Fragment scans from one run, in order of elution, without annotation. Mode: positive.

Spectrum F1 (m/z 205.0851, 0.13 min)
| m/z | rel. int. |
|---|---|
| 84.9947 | 11 |
| 88.1106 | 7 |
| 102.9647 | 6 |
| 103.0012 | 16 |
| 118.0803 | 100 |
| 128.9475 | 7 |
| 145.0011 | 12 |
| 145.0140 | 6 |
| 145.0442 | 23 |
| 149.0131 | 6 |
| 160.9420 | 8 |
| 161.0959 | 7 |
| 163.0146 | 6 |
| 163.9610 | 8 |
| 169.9558 | 8 |
| 188.0941 | 12 |
| 190.1379 | 6 |
| 202.9543 | 5 |

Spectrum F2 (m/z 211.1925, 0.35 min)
| m/z | rel. int. |
|---|---|
| 88.1094 | 100 |

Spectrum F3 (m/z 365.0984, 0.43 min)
| m/z | rel. int. |
|---|---|
| 144.9255 | 1 |
| 149.0736 | 1 |
| 160.9020 | 1 |
| 198.1064 | 1 |
| 199.0355 | 1 |
| 222.1228 | 1 |
| 229.0466 | 20 |
| 239.0262 | 3 |
| 266.1714 | 1 |
| 267.0958 | 1 |
| 267.1223 | 1 |
| 282.1704 | 1 |
| 283.0516 | 1 |
| 283.1397 | 1 |
| 305.1691 | 2 |
| 323.2063 | 2 |
| 347.2221 | 2 |
| 365.0959 | 100 |

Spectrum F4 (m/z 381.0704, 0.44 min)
| m/z | rel. int. |
|---|---|
| 88.1142 | 2 |
| 100.1130 | 2 |
| 101.1139 | 3 |
| 102.1346 | 1 |
| 176.8709 | 1 |
| 207.0644 | 4 |
| 209.1259 | 1 |
| 282.1249 | 1 |
| 282.1447 | 2 |
| 283.1371 | 1 |
| 298.9990 | 1 |
| 299.1027 | 1 |
| 299.1186 | 2 |
| 303.1212 | 4 |
| 321.1241 | 6 |
| 347.0207 | 1 |
| 363.2317 | 1 |
| 381.0683 | 100 |

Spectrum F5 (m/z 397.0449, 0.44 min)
| m/z | rel. int. |
|---|---|
| 59.0622 | 1 |
| 100.1100 | 1 |
| 119.0898 | 1 |
| 136.9403 | 1 |
| 233.0869 | 2 |
| 299.1088 | 1 |
| 309.1472 | 1 |
| 315.0666 | 1 |
| 315.0974 | 6 |
| 325.0973 | 1 |
| 334.1902 | 1 |
| 337.0829 | 3 |
| 337.1010 | 4 |
| 362.2888 | 1 |
| 397.0432 | 100 |

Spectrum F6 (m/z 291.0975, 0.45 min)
| m/z | rel. int. |
|---|---|
| 133.0634 | 21 |
| 135.0760 | 28 |
| 135.1138 | 28 |
| 141.0878 | 29 |
| 144.9245 | 22 |
| 145.1094 | 29 |
| 157.0858 | 23 |
| 184.1168 | 33 |
| 213.1299 | 26 |
| 231.1359 | 46 |
| 232.1800 | 46 |
| 247.0283 | 28 |
| 249.1230 | 29 |
| 256.1580 | 29 |
| 273.1877 | 20 |
| 274.1380 | 100 |
| 274.1783 | 25 |
| 274.2057 | 20 |

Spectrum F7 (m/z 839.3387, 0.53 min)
| m/z | rel. int. |
|---|---|
| 425.1356 | 33 |
| 453.1663 | 100 |
| 839.3388 | 14 |

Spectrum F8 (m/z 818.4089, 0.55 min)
| m/z | rel. int. |
|---|---|
| 119.0856 | 11 |
| 135.0803 | 3 |
| 281.1379 | 7 |
| 387.1807 | 31 |
| 404.2069 | 18 |
| 415.2112 | 100 |
| 432.2377 | 49 |
| 818.4104 | 23 |

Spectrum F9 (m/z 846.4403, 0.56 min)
| m/z | rel. int. |
|---|---|
| 119.0854 | 14 |
| 135.0804 | 7 |
| 281.1385 | 16 |
| 295.1181 | 6 |
| 397.2019 | 6 |
| 415.2106 | 100 |
| 432.2374 | 54 |
| 846.4403 | 17 |

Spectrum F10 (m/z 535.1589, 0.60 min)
| m/z | rel. int. |
|---|---|
| 437.1923 | 5 |
| 453.1664 | 100 |
| 535.1627 | 44 |

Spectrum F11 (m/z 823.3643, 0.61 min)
| m/z | rel. int. |
|---|---|
| 409.1616 | 18 |
| 437.1935 | 100 |
| 823.3693 | 34 |

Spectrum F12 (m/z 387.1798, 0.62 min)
| m/z | rel. int. |
|---|---|
| 83.0500 | 5 |
| 105.0707 | 90 |
| 119.0489 | 3 |
| 121.0642 | 18 |
| 129.0569 | 5 |
| 133.0655 | 4 |
| 147.0646 | 4 |
| 175.0140 | 37 |
| 219.1393 | 4 |
| 227.0497 | 3 |
| 231.0769 | 7 |
| 267.1219 | 6 |
| 275.0679 | 10 |
| 281.1031 | 3 |
| 331.1300 | 100 |
| 369.2042 | 3 |

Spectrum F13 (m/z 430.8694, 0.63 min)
| m/z | rel. int. |
|---|---|
| 97.0671 | 6 |
| 105.0707 | 5 |
| 107.0860 | 6 |
| 119.0844 | 10 |
| 120.0908 | 4 |
| 133.0641 | 100 |
| 135.0803 | 6 |
| 151.0742 | 6 |
| 279.1259 | 26 |
| 280.1253 | 8 |
| 297.1348 | 86 |
| 367.3031 | 7 |
| 377.2823 | 5 |
| 395.2948 | 27 |
| 396.1849 | 10 |
| 413.3064 | 12 |
| 414.1929 | 22 |
| 415.2114 | 11 |

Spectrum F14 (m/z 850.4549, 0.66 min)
| m/z | rel. int. |
|---|---|
| 119.0854 | 16 |
| 120.0885 | 10 |
| 281.1355 | 3 |
| 282.1429 | 5 |
| 283.1432 | 4 |
| 415.2115 | 34 |
| 416.2152 | 70 |
| 417.2177 | 100 |
| 418.2204 | 69 |
| 419.2233 | 28 |
| 432.2385 | 17 |
| 433.2409 | 36 |
| 434.2443 | 54 |
| 435.2477 | 39 |
| 436.2507 | 17 |
| 437.1956 | 9 |
| 438.1989 | 6 |
| 850.4506 | 87 |

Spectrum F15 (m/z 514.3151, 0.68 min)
| m/z | rel. int. |
|---|---|
| 83.0871 | 3 |
| 100.1133 | 29 |
| 119.0858 | 13 |
| 135.0804 | 3 |
| 207.0644 | 1 |
| 281.1390 | 2 |
| 303.1230 | 2 |
| 321.1349 | 1 |
| 415.2114 | 23 |
| 454.1637 | 2 |
| 512.6820 | 1 |
| 514.3157 | 100 |

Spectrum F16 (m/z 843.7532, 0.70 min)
| m/z | rel. int. |
|---|---|
| 119.0803 | 23 |
| 411.3022 | 17 |
| 415.1990 | 100 |
| 415.2183 | 69 |
| 416.2114 | 66 |
| 428.3047 | 26 |
| 429.2662 | 26 |
| 432.2594 | 52 |
| 433.2310 | 26 |
| 437.1957 | 44 |
| 453.1646 | 72 |
| 453.1929 | 60 |
| 455.1594 | 27 |
| 456.1784 | 18 |

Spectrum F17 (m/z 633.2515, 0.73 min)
| m/z | rel. int. |
|---|---|
| 133.0872 | 1 |
| 177.1116 | 2 |
| 190.0877 | 1 |
| 205.0896 | 2 |
| 219.1079 | 1 |
| 219.1875 | 1 |
| 235.1792 | 2 |
| 285.1224 | 2 |
| 299.1373 | 11 |
| 317.1006 | 3 |
| 327.1314 | 2 |
| 415.2185 | 2 |
| 429.1626 | 4 |
| 437.1955 | 16 |
| 453.1537 | 1 |
| 513.1769 | 4 |
| 616.4356 | 6 |
| 633.2542 | 100 |

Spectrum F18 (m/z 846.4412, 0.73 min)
| m/z | rel. int. |
|---|---|
| 119.0855 | 12 |
| 135.0805 | 5 |
| 281.1385 | 14 |
| 295.1179 | 4 |
| 397.2014 | 5 |
| 415.2101 | 100 |
| 432.2368 | 37 |
| 846.4384 | 13 |

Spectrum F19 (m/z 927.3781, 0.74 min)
| m/z | rel. int. |
|---|---|
| 453.1570 | 17 |
| 513.1787 | 100 |
| 867.3589 | 53 |
| 927.3790 | 66 |

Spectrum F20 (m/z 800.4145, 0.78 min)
| m/z | rel. int. |
|---|---|
| 119.0859 | 10 |
| 281.1387 | 6 |
| 313.1197 | 12 |
| 369.1819 | 60 |
| 386.2078 | 37 |
| 415.2115 | 100 |
| 432.2356 | 34 |
| 800.4151 | 29 |

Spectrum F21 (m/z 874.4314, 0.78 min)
| m/z | rel. int. |
|---|---|
| 119.0860 | 6 |
| 415.2115 | 36 |
| 443.2064 | 29 |
| 459.1705 | 4 |
| 459.2118 | 13 |
| 460.2658 | 100 |

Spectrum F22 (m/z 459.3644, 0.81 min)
| m/z | rel. int. |
|---|---|
| 119.0865 | 34 |
| 120.0901 | 14 |
| 287.0702 | 14 |
| 299.2571 | 21 |
| 325.1054 | 25 |
| 343.1316 | 69 |
| 387.1995 | 26 |
| 388.3315 | 57 |
| 388.3491 | 18 |
| 399.1908 | 100 |
| 406.3398 | 67 |
| 415.2080 | 14 |
| 424.3510 | 28 |
| 441.2415 | 18 |
| 441.3402 | 16 |
| 442.1949 | 68 |
| 442.2857 | 27 |
| 442.3539 | 45 |

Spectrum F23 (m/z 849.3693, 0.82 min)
| m/z | rel. int. |
|---|---|
| 119.0854 | 10 |
| 120.0886 | 5 |
| 281.1398 | 4 |
| 282.1415 | 4 |
| 415.2091 | 31 |
| 416.2147 | 66 |
| 417.2180 | 65 |
| 418.2198 | 33 |
| 432.2395 | 9 |
| 433.2420 | 17 |
| 434.2438 | 16 |
| 435.1719 | 100 |
| 435.2425 | 12 |
| 437.1927 | 84 |
| 453.1648 | 4 |

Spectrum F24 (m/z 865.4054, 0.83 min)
| m/z | rel. int. |
|---|---|
| 437.1891 | 22 |
| 451.1536 | 4 |
| 451.2085 | 100 |
| 453.1664 | 9 |
| 865.4108 | 40 |

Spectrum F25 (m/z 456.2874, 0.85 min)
| m/z | rel. int. |
|---|---|
| 59.0637 | 5 |
| 60.0687 | 1 |
| 88.1136 | 34 |
| 119.0856 | 5 |
| 120.0887 | 3 |
| 156.1354 | 2 |
| 337.2101 | 1 |
| 367.2982 | 2 |
| 375.3325 | 3 |
| 385.3141 | 5 |
| 397.1975 | 2 |
| 403.3198 | 8 |
| 421.3336 | 10 |
| 439.2411 | 7 |
| 439.3406 | 9 |
| 456.2808 | 100 |

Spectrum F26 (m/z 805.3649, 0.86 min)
| m/z | rel. int. |
|---|---|
| 391.1837 | 19 |
| 421.2158 | 4 |
| 437.1944 | 100 |
| 805.3707 | 36 |

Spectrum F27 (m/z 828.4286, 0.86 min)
| m/z | rel. int. |
|---|---|
| 119.0861 | 13 |
| 263.1273 | 16 |
| 397.2018 | 98 |
| 414.2279 | 100 |
| 415.2117 | 27 |
| 432.2397 | 14 |
| 437.1977 | 3 |
| 460.2691 | 3 |
| 828.4318 | 34 |

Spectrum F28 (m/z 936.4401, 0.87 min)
| m/z | rel. int. |
|---|---|
| 119.0860 | 6 |
| 281.1403 | 5 |
| 385.1640 | 3 |
| 393.0872 | 6 |
| 415.2100 | 100 |
| 432.2408 | 25 |
| 437.1913 | 28 |
| 449.1485 | 50 |
| 459.1664 | 3 |
| 460.1753 | 4 |
| 505.2199 | 15 |
| 521.3222 | 4 |
| 522.1728 | 17 |
| 522.2421 | 34 |
| 919.4263 | 5 |
| 936.4420 | 73 |

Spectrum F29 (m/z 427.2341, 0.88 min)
| m/z | rel. int. |
|---|---|
| 59.0636 | 21 |
| 59.0842 | 3 |
| 88.1133 | 4 |
| 119.0843 | 15 |
| 133.0785 | 5 |
| 159.0741 | 3 |
| 177.1065 | 4 |
| 215.2046 | 2 |
| 283.1253 | 4 |
| 283.1808 | 6 |
| 284.1834 | 11 |
| 323.0294 | 2 |
| 344.9861 | 3 |
| 363.3215 | 3 |
| 391.3129 | 6 |
| 409.3289 | 9 |
| 410.3168 | 17 |
| 427.2319 | 100 |

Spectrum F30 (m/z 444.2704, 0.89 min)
| m/z | rel. int. |
|---|---|
| 59.0638 | 15 |
| 88.1145 | 7 |
| 102.1289 | 36 |
| 119.0856 | 64 |
| 120.0886 | 6 |
| 133.0639 | 13 |
| 135.0781 | 7 |
| 251.1289 | 17 |
| 293.1407 | 8 |
| 343.1349 | 18 |
| 363.3260 | 12 |
| 381.3231 | 7 |
| 390.3441 | 10 |
| 399.1960 | 32 |
| 409.3317 | 14 |
| 427.2127 | 100 |
| 427.3070 | 6 |
| 427.3402 | 14 |

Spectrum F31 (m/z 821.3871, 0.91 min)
| m/z | rel. int. |
|---|---|
| 407.1823 | 95 |
| 437.1925 | 100 |
| 821.3839 | 45 |

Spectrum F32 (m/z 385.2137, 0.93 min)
| m/z | rel. int. |
|---|---|
| 105.0719 | 4 |
| 133.0653 | 100 |
| 251.1284 | 50 |
| 367.1952 | 3 |

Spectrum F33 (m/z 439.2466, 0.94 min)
| m/z | rel. int. |
|---|---|
| 88.1117 | 4 |
| 111.0453 | 7 |
| 119.0859 | 100 |
| 133.0643 | 14 |
| 181.1068 | 6 |
| 239.1479 | 7 |
| 261.1120 | 47 |
| 263.1274 | 6 |
| 305.1817 | 4 |
| 319.1589 | 3 |
| 368.3005 | 6 |
| 385.3124 | 9 |
| 403.3222 | 15 |
| 421.2260 | 4 |
| 421.3107 | 4 |
| 421.3416 | 5 |
| 422.3342 | 9 |
| 439.2484 | 76 |

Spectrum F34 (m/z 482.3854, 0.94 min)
| m/z | rel. int. |
|---|---|
| 119.0858 | 12 |
| 279.2318 | 22 |
| 283.1758 | 10 |
| 289.2206 | 7 |
| 297.1507 | 7 |
| 331.2638 | 9 |
| 347.2664 | 8 |
| 387.3337 | 8 |
| 393.3192 | 7 |
| 401.3426 | 27 |
| 411.3266 | 35 |
| 419.3514 | 9 |
| 422.1785 | 8 |
| 422.2282 | 21 |
| 429.3362 | 75 |
| 437.2372 | 16 |
| 447.3460 | 95 |
| 465.3562 | 100 |

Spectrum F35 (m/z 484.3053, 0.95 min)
| m/z | rel. int. |
|---|---|
| 88.1135 | 46 |
| 100.1126 | 5 |
| 133.0639 | 2 |
| 251.1276 | 2 |
| 327.1974 | 2 |
| 389.3380 | 2 |
| 403.3561 | 10 |
| 413.3412 | 7 |
| 431.3510 | 13 |
| 449.3616 | 10 |
| 467.3737 | 11 |
| 484.3048 | 100 |

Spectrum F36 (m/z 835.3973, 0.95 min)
| m/z | rel. int. |
|---|---|
| 407.1826 | 8 |
| 419.1813 | 4 |
| 420.1893 | 7 |
| 421.2023 | 100 |
| 437.1925 | 92 |
| 439.2064 | 4 |
| 451.2156 | 4 |
| 835.3971 | 72 |

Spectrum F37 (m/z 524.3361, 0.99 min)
| m/z | rel. int. |
|---|---|
| 88.1127 | 22 |
| 331.1317 | 9 |
| 377.0927 | 6 |
| 387.1917 | 4 |
| 395.1006 | 28 |
| 433.1467 | 3 |
| 451.1620 | 100 |
| 489.3509 | 3 |
| 507.2282 | 11 |
| 507.3632 | 4 |
| 524.3372 | 77 |

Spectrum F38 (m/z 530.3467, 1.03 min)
| m/z | rel. int. |
|---|---|
| 74.0976 | 4 |
| 88.1123 | 12 |
| 119.0830 | 1 |
| 133.0820 | 1 |
| 281.2475 | 1 |
| 362.2308 | 1 |
| 363.2486 | 1 |
| 373.2386 | 2 |
| 377.3157 | 1 |
| 439.2453 | 2 |
| 453.3343 | 1 |
| 459.3807 | 1 |
| 477.3914 | 3 |
| 495.3158 | 2 |
| 495.4027 | 6 |
| 513.4043 | 6 |
| 513.4341 | 1 |
| 530.3459 | 100 |

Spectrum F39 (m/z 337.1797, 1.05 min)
| m/z | rel. int. |
|---|---|
| 59.0624 | 100 |
| 105.0688 | 8 |
| 119.0838 | 8 |
| 133.0619 | 70 |
| 157.1002 | 7 |
| 159.1184 | 16 |
| 187.1098 | 26 |
| 187.1169 | 8 |
| 194.0939 | 5 |
| 216.9363 | 5 |
| 236.1342 | 10 |
| 254.1526 | 17 |
| 277.1786 | 6 |
| 279.0876 | 10 |
| 279.1890 | 6 |
| 301.2065 | 6 |
| 319.2570 | 12 |
| 337.1779 | 60 |

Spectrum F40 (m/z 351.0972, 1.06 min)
| m/z | rel. int. |
|---|---|
| 119.0848 | 6 |
| 127.0857 | 2 |
| 133.0605 | 5 |
| 159.1131 | 3 |
| 193.0612 | 4 |
| 197.1231 | 6 |
| 267.1482 | 2 |
| 277.0822 | 4 |
| 277.0922 | 3 |
| 291.1934 | 2 |
| 305.2790 | 4 |
| 315.2253 | 2 |
| 319.2219 | 17 |
| 319.2390 | 3 |
| 333.1960 | 2 |
| 333.2814 | 4 |
| 334.2931 | 4 |
| 351.0977 | 100 |

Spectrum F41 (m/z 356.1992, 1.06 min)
| m/z | rel. int. |
|---|---|
| 88.1133 | 12 |
| 128.0615 | 5 |
| 129.0686 | 10 |
| 227.0454 | 54 |
| 227.1259 | 4 |
| 283.1086 | 81 |
| 339.1712 | 100 |
| 339.2232 | 3 |
| 339.2401 | 3 |
| 356.1950 | 10 |

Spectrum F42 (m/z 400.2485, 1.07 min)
| m/z | rel. int. |
|---|---|
| 88.1127 | 100 |
| 133.0643 | 16 |
| 233.1151 | 20 |
| 337.1787 | 4 |
| 383.1844 | 7 |
| 400.2454 | 47 |

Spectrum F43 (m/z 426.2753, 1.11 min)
| m/z | rel. int. |
|---|---|
| 86.0341 | 3 |
| 88.1136 | 62 |
| 102.1291 | 7 |
| 119.0875 | 6 |
| 121.0966 | 2 |
| 133.0643 | 10 |
| 133.0878 | 3 |
| 134.0688 | 5 |
| 165.0879 | 3 |
| 259.1766 | 3 |
| 275.1277 | 3 |
| 292.1602 | 3 |
| 366.1437 | 7 |
| 385.1735 | 10 |
| 391.3215 | 4 |
| 409.1896 | 4 |
| 409.4009 | 4 |
| 426.2757 | 100 |

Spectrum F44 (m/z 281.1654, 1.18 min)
| m/z | rel. int. |
|---|---|
| 57.0717 | 7 |
| 84.0822 | 4 |
| 121.0292 | 6 |
| 122.0287 | 9 |
| 127.0891 | 7 |
| 133.0647 | 5 |
| 135.0797 | 9 |
| 149.0236 | 64 |
| 150.0267 | 81 |
| 151.0289 | 100 |
| 180.0727 | 4 |
| 207.0917 | 15 |
| 225.1046 | 8 |
| 239.1520 | 11 |
| 245.2262 | 12 |
| 263.2332 | 7 |
| 264.1618 | 4 |
| 281.1671 | 56 |

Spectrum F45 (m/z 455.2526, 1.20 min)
| m/z | rel. int. |
|---|---|
| 59.0632 | 36 |
| 119.0858 | 7 |
| 133.0622 | 2 |
| 134.0678 | 1 |
| 223.1703 | 1 |
| 304.1666 | 3 |
| 391.3499 | 2 |
| 395.1513 | 2 |
| 395.3523 | 1 |
| 397.1920 | 4 |
| 401.3327 | 3 |
| 401.3487 | 2 |
| 414.2660 | 2 |
| 419.3558 | 4 |
| 437.3529 | 3 |
| 438.2471 | 1 |
| 455.2523 | 100 |

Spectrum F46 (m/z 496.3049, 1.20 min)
| m/z | rel. int. |
|---|---|
| 55.0576 | 1 |
| 83.0882 | 2 |
| 100.1124 | 27 |
| 104.1052 | 1 |
| 119.0846 | 2 |
| 133.0938 | 2 |
| 184.0708 | 4 |
| 185.0853 | 1 |
| 263.1297 | 4 |
| 283.1700 | 2 |
| 313.2696 | 1 |
| 397.2030 | 13 |
| 443.3438 | 3 |
| 461.3635 | 3 |
| 478.3276 | 3 |
| 479.3688 | 2 |
| 479.3915 | 1 |
| 496.3060 | 100 |

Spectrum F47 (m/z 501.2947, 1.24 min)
| m/z | rel. int. |
|---|---|
| 59.0629 | 23 |
| 119.0814 | 1 |
| 416.2223 | 1 |
| 419.1846 | 1 |
| 433.1176 | 1 |
| 456.2484 | 2 |
| 465.3695 | 1 |
| 483.3717 | 1 |
| 483.3967 | 3 |
| 484.2870 | 2 |
| 501.2953 | 100 |

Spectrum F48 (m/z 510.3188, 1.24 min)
| m/z | rel. int. |
|---|---|
| 88.1125 | 32 |
| 211.2028 | 8 |
| 333.2754 | 8 |
| 345.2391 | 8 |
| 351.2567 | 6 |
| 363.2614 | 6 |
| 379.2796 | 8 |
| 393.2913 | 9 |
| 397.2028 | 7 |
| 429.3688 | 11 |
| 433.3762 | 7 |
| 439.3514 | 35 |
| 439.3771 | 7 |
| 457.3720 | 41 |
| 469.1526 | 13 |
| 475.3777 | 77 |
| 493.3869 | 100 |
| 510.3190 | 64 |

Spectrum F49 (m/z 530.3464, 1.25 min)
| m/z | rel. int. |
|---|---|
| 88.1134 | 30 |
| 100.1125 | 2 |
| 133.0672 | 1 |
| 245.2287 | 2 |
| 249.1191 | 1 |
| 263.2368 | 2 |
| 279.2260 | 1 |
| 281.2496 | 10 |
| 299.2568 | 4 |
| 317.2675 | 6 |
| 389.2692 | 7 |
| 470.1854 | 1 |
| 477.3887 | 4 |
| 495.3948 | 3 |
| 513.3913 | 1 |
| 513.4118 | 4 |
| 528.6785 | 2 |
| 530.3433 | 100 |

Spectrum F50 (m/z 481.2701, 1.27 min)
| m/z | rel. int. |
|---|---|
| 59.0633 | 18 |
| 88.1121 | 6 |
| 160.0902 | 3 |
| 175.1434 | 3 |
| 235.1278 | 3 |
| 237.1253 | 3 |
| 277.2133 | 13 |
| 295.2325 | 17 |
| 340.2815 | 6 |
| 373.9727 | 4 |
| 377.1907 | 5 |
| 421.1465 | 19 |
| 421.2125 | 39 |
| 445.3401 | 12 |
| 463.2900 | 6 |
| 463.3736 | 11 |
| 464.3436 | 11 |
| 481.2676 | 100 |

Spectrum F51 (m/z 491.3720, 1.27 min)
| m/z | rel. int. |
|---|---|
| 104.1089 | 3 |
| 184.0735 | 9 |
| 223.0496 | 7 |
| 223.1733 | 2 |
| 243.1736 | 3 |
| 249.1884 | 2 |
| 271.2023 | 5 |
| 279.1178 | 8 |
| 319.0505 | 4 |
| 335.1787 | 9 |
| 375.1135 | 16 |
| 391.2703 | 2 |
| 391.2864 | 3 |
| 431.1742 | 56 |
| 437.3412 | 3 |
| 456.3526 | 2 |
| 473.3657 | 22 |
| 491.3690 | 100 |

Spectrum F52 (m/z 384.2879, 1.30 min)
| m/z | rel. int. |
|---|---|
| 88.1133 | 100 |
| 102.1269 | 4 |
| 133.0643 | 10 |
| 134.0728 | 3 |
| 149.0605 | 3 |
| 191.1788 | 4 |
| 232.1091 | 6 |
| 250.1105 | 10 |
| 297.1798 | 4 |
| 297.2151 | 4 |
| 331.2900 | 3 |
| 349.2818 | 8 |
| 366.3081 | 3 |
| 367.1973 | 4 |
| 367.2664 | 5 |
| 367.2974 | 3 |
| 367.3366 | 6 |
| 384.2882 | 53 |

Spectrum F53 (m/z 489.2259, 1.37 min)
| m/z | rel. int. |
|---|---|
| 59.0631 | 24 |
| 105.0711 | 2 |
| 119.0872 | 2 |
| 120.0919 | 1 |
| 209.1148 | 2 |
| 249.1149 | 1 |
| 359.2129 | 1 |
| 392.3444 | 2 |
| 415.2081 | 1 |
| 416.2101 | 4 |
| 418.3769 | 2 |
| 431.1722 | 3 |
| 471.3537 | 1 |
| 472.2834 | 9 |
| 472.3505 | 1 |
| 472.4134 | 1 |
| 487.6815 | 1 |
| 489.2248 | 100 |

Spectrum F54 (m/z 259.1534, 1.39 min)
| m/z | rel. int. |
|---|---|
| 59.0663 | 4 |
| 69.0008 | 16 |
| 81.0689 | 6 |
| 98.9766 | 43 |
| 105.0700 | 26 |
| 111.0051 | 8 |
| 129.0184 | 54 |
| 133.1064 | 11 |
| 158.0133 | 82 |
| 180.9794 | 23 |
| 185.0829 | 100 |
| 199.0437 | 3 |
| 206.2027 | 7 |
| 241.2133 | 4 |
| 242.1491 | 7 |
| 259.1510 | 83 |

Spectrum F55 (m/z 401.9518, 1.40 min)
| m/z | rel. int. |
|---|---|
| 85.0314 | 82 |
| 86.0362 | 39 |
| 88.1140 | 46 |
| 119.0848 | 46 |
| 133.0656 | 100 |
| 241.2385 | 44 |
| 251.1207 | 54 |
| 282.1382 | 41 |
| 285.2568 | 47 |
| 295.1965 | 48 |
| 313.2216 | 50 |
| 342.1777 | 52 |
| 342.2737 | 39 |
| 343.2660 | 39 |
| 385.2023 | 96 |
| 385.2214 | 41 |
| 385.2630 | 41 |
| 385.2934 | 41 |

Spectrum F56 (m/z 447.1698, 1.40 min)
| m/z | rel. int. |
|---|---|
| 259.0150 | 3 |
| 267.1632 | 100 |
| 327.1837 | 34 |
| 327.2201 | 8 |
| 387.2469 | 4 |
| 387.2805 | 4 |
| 429.3309 | 4 |
| 447.1683 | 33 |

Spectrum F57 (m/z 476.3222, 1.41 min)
| m/z | rel. int. |
|---|---|
| 74.0980 | 48 |
| 88.1120 | 3 |
| 231.1204 | 2 |
| 393.2394 | 1 |
| 403.2238 | 1 |
| 420.2354 | 2 |
| 431.1749 | 27 |
| 435.1138 | 8 |
| 435.1338 | 3 |
| 441.3045 | 3 |
| 459.2763 | 2 |
| 459.2982 | 4 |
| 459.3431 | 2 |
| 474.8128 | 2 |
| 476.3228 | 100 |

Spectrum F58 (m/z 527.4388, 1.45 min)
| m/z | rel. int. |
|---|---|
| 59.0634 | 25 |
| 113.0950 | 12 |
| 125.1081 | 4 |
| 219.1744 | 5 |
| 386.2823 | 4 |
| 401.0917 | 1 |
| 425.2160 | 5 |
| 426.2238 | 3 |
| 467.1884 | 2 |
| 468.2639 | 2 |
| 469.1439 | 2 |
| 491.3096 | 2 |
| 502.2821 | 2 |
| 502.3232 | 1 |
| 509.2963 | 1 |
| 510.2993 | 1 |
| 510.3152 | 1 |
| 527.4388 | 100 |

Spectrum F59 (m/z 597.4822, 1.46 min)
| m/z | rel. int. |
|---|---|
| 59.0637 | 7 |
| 104.1094 | 6 |
| 184.0728 | 13 |
| 425.2159 | 4 |
| 478.3141 | 3 |
| 478.3367 | 5 |
| 496.3362 | 100 |
| 535.2892 | 3 |
| 579.4875 | 3 |
| 580.1603 | 4 |
| 597.4753 | 84 |

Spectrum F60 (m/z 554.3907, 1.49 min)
| m/z | rel. int. |
|---|---|
| 184.0730 | 15 |
| 478.3283 | 6 |
| 496.3387 | 100 |
| 554.3915 | 15 |

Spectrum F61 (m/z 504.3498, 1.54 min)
| m/z | rel. int. |
|---|---|
| 100.1119 | 2 |
| 101.1147 | 2 |
| 102.1280 | 61 |
| 363.2887 | 11 |
| 486.2943 | 2 |
| 504.3444 | 100 |

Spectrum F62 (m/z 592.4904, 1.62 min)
| m/z | rel. int. |
|---|---|
| 277.2163 | 22 |
| 279.2330 | 36 |
| 295.2274 | 3 |
| 461.3718 | 4 |
| 463.3731 | 6 |
| 496.3485 | 3 |
| 521.4368 | 4 |
| 533.2378 | 3 |
| 533.2643 | 11 |
| 539.4393 | 7 |
| 557.4507 | 100 |
| 575.4657 | 10 |
| 592.4894 | 26 |

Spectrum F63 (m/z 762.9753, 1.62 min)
| m/z | rel. int. |
|---|---|
| 104.1084 | 5 |
| 184.0711 | 1 |
| 459.2474 | 1 |
| 478.3206 | 3 |
| 478.3443 | 1 |
| 485.7829 | 1 |
| 496.3463 | 3 |
| 510.3607 | 1 |
| 515.3143 | 11 |
| 515.8187 | 1 |
| 518.3281 | 2 |
| 519.3154 | 1 |
| 616.1686 | 12 |
| 617.2006 | 1 |
| 703.2531 | 1 |
| 760.5420 | 1 |
| 762.9751 | 100 |

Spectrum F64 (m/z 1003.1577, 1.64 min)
| m/z | rel. int. |
|---|---|
| 459.2477 | 2 |
| 460.2472 | 1 |
| 478.3296 | 1 |
| 496.3326 | 5 |
| 497.3434 | 2 |
| 518.3199 | 12 |
| 519.3089 | 2 |
| 534.2827 | 2 |
| 544.3416 | 3 |
| 616.1666 | 1 |
| 616.1989 | 1 |
| 617.1718 | 1 |
| 755.4882 | 1 |
| 991.6644 | 10 |
| 991.7178 | 4 |
| 992.6758 | 5 |
| 992.7025 | 1 |
| 1003.1545 | 100 |

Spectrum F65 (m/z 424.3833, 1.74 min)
| m/z | rel. int. |
|---|---|
| 89.0610 | 17 |
| 133.0860 | 28 |
| 151.0958 | 3 |
| 177.1119 | 8 |
| 195.1229 | 4 |
| 239.1486 | 100 |
| 407.3360 | 58 |

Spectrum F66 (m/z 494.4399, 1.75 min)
| m/z | rel. int. |
|---|---|
| 86.0993 | 2 |
| 88.1137 | 48 |
| 124.9987 | 2 |
| 163.0168 | 3 |
| 164.0201 | 2 |
| 283.1740 | 2 |
| 421.2316 | 2 |
| 434.2317 | 2 |
| 434.2799 | 3 |
| 435.1577 | 3 |
| 435.2778 | 6 |
| 441.3398 | 3 |
| 459.3468 | 2 |
| 476.3967 | 3 |
| 477.2070 | 4 |
| 477.3849 | 3 |
| 492.7873 | 3 |
| 494.4394 | 100 |

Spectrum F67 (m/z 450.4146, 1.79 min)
| m/z | rel. int. |
|---|---|
| 88.1126 | 69 |
| 377.0940 | 3 |
| 415.3158 | 4 |
| 432.3510 | 3 |
| 433.1465 | 16 |
| 433.1810 | 5 |
| 450.4129 | 100 |

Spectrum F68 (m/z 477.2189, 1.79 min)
| m/z | rel. int. |
|---|---|
| 117.0100 | 4 |
| 147.0205 | 3 |
| 165.0307 | 11 |
| 183.0413 | 17 |
| 215.0851 | 3 |
| 229.0032 | 48 |
| 319.1950 | 6 |
| 379.1001 | 8 |
| 417.1562 | 18 |
| 435.1683 | 88 |
| 441.3666 | 4 |
| 459.3681 | 7 |
| 460.2712 | 3 |
| 477.2120 | 100 |

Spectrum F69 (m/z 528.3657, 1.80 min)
| m/z | rel. int. |
|---|---|
| 104.1070 | 2 |
| 161.0156 | 1 |
| 219.0530 | 4 |
| 339.2882 | 2 |
| 345.3046 | 1 |
| 353.1242 | 4 |
| 425.2586 | 2 |
| 469.2886 | 23 |
| 487.2013 | 32 |
| 493.3922 | 2 |
| 511.4008 | 3 |
| 528.3594 | 100 |

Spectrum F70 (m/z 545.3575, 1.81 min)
| m/z | rel. int. |
|---|---|
| 104.1071 | 8 |
| 146.9821 | 5 |
| 340.2935 | 6 |
| 485.2655 | 21 |
| 486.2657 | 100 |

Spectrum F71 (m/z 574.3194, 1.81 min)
| m/z | rel. int. |
|---|---|
| 100.1116 | 5 |
| 119.0842 | 30 |
| 133.0671 | 7 |
| 184.0759 | 4 |
| 271.1324 | 4 |
| 275.1356 | 4 |
| 289.1402 | 5 |
| 319.1907 | 4 |
| 403.1970 | 5 |
| 405.2138 | 7 |
| 421.2018 | 23 |
| 423.2260 | 21 |
| 434.2431 | 6 |
| 514.3190 | 5 |
| 539.2822 | 9 |
| 556.4424 | 6 |
| 557.2467 | 3 |
| 557.2917 | 100 |

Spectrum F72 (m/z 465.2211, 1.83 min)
| m/z | rel. int. |
|---|---|
| 119.0853 | 9 |
| 131.0872 | 4 |
| 167.0619 | 4 |
| 197.0706 | 9 |
| 220.1234 | 31 |
| 223.1490 | 12 |
| 224.1738 | 5 |
| 225.0684 | 6 |
| 235.1479 | 100 |
| 237.1629 | 24 |
| 281.1084 | 9 |
| 299.1187 | 6 |
| 313.1362 | 10 |
| 331.1466 | 54 |
| 412.3228 | 5 |
| 430.3413 | 6 |
| 448.3489 | 16 |
| 465.2170 | 33 |

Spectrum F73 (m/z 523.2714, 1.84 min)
| m/z | rel. int. |
|---|---|
| 59.0628 | 19 |
| 86.0965 | 3 |
| 104.1071 | 18 |
| 105.1132 | 5 |
| 124.9985 | 6 |
| 184.0722 | 85 |
| 185.0758 | 23 |
| 340.2929 | 3 |
| 359.1784 | 5 |
| 446.2736 | 3 |
| 469.3924 | 4 |
| 505.3418 | 49 |
| 505.4174 | 7 |
| 523.2672 | 100 |

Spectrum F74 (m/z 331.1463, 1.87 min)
| m/z | rel. int. |
|---|---|
| 91.0537 | 4 |
| 98.9853 | 4 |
| 149.0222 | 5 |
| 150.0246 | 3 |
| 205.0989 | 11 |
| 220.1238 | 70 |
| 223.1456 | 5 |
| 235.1475 | 100 |
| 313.1382 | 10 |
| 314.1446 | 7 |
| 331.1461 | 17 |

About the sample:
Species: Homo sapiens
Clinical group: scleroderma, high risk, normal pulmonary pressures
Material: plasma
Method: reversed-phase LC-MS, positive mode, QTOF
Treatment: rest
Dataset: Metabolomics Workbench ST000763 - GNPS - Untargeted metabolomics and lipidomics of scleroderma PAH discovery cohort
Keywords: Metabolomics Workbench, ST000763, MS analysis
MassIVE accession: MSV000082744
